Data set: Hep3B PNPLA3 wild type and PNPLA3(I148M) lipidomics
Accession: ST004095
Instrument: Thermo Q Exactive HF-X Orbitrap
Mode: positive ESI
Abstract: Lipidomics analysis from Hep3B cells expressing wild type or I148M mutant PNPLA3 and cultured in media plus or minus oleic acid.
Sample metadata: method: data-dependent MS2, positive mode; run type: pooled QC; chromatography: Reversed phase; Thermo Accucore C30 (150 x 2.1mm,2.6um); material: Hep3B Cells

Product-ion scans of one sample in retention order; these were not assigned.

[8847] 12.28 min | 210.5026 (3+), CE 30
302.7957 100, 87.0444 71, 107.0705 69, 62.1110 50, 149.0600 50, 407.6522 38, 534.1758 36, 561.8906 36, 109.9057 35, 204.3079 35.

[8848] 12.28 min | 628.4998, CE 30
81.0703 100, 302.7978 92, 89.0601 89, 95.0860 88, 83.0861 67, 133.0860 63, 121.1013 60, 69.0705 60, 135.1166 54, 57.0705 48.

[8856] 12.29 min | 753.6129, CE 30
184.0731 100, 86.0969 4.

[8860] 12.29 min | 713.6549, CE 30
414.3723 100, 384.3246 64, 302.7847 57, 105.0702 36, 302.8035 25, 472.9331 25, 587.3575 24, 259.7487 23, 347.6993 23, 650.4247 22.

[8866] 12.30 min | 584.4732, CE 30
89.0602 100, 133.0860 96, 302.7969 89, 302.7785 42, 468.6564 42, 60.0365 42, 379.3763 40, 122.0553 38, 187.1901 37.

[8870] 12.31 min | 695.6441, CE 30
302.7964 100, 414.3723 69, 379.4275 59, 75.0815 57, 50.0261 56, 129.0759 56, 342.8736 53, 212.0318 52, 213.7694 51, 324.0844 50.

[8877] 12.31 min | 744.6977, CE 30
184.0732 100, 210.8804 54, 210.8674 33, 302.8011 19, 384.3262 13, 386.3405 12, 379.4352 10, 432.1419 9, 528.2973 9, 108.0946 9.

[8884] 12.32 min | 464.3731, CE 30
211.1466 100, 302.7929 39, 211.1614 32, 442.6553 22, 211.1313 21, 446.6813 21, 185.1354 17, 264.9499 16, 190.9316 16, 374.8388 16.

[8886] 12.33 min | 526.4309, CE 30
211.7596 100, 89.0601 61, 133.0856 43, 302.7883 22, 283.1762 14, 318.6714 14, 254.9163 14, 62.0426 14, 294.1595 13, 278.7451 13.

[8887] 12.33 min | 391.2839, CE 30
149.0231 100, 302.8020 61, 302.7819 58, 224.2296 26.

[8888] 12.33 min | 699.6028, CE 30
302.7996 100, 105.0700 90, 185.8933 69, 542.5662 67, 305.3411 66, 361.1784 64, 143.0362 64, 497.8289 64, 242.1029 62, 400.3206 59.

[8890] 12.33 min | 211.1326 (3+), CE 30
211.1326 100, 149.0595 97, 128.0189 35, 123.0803 28, 151.0749 27, 105.0334 25, 214.6357 22, 214.9532 19, 214.6262 18, 147.0503 17.
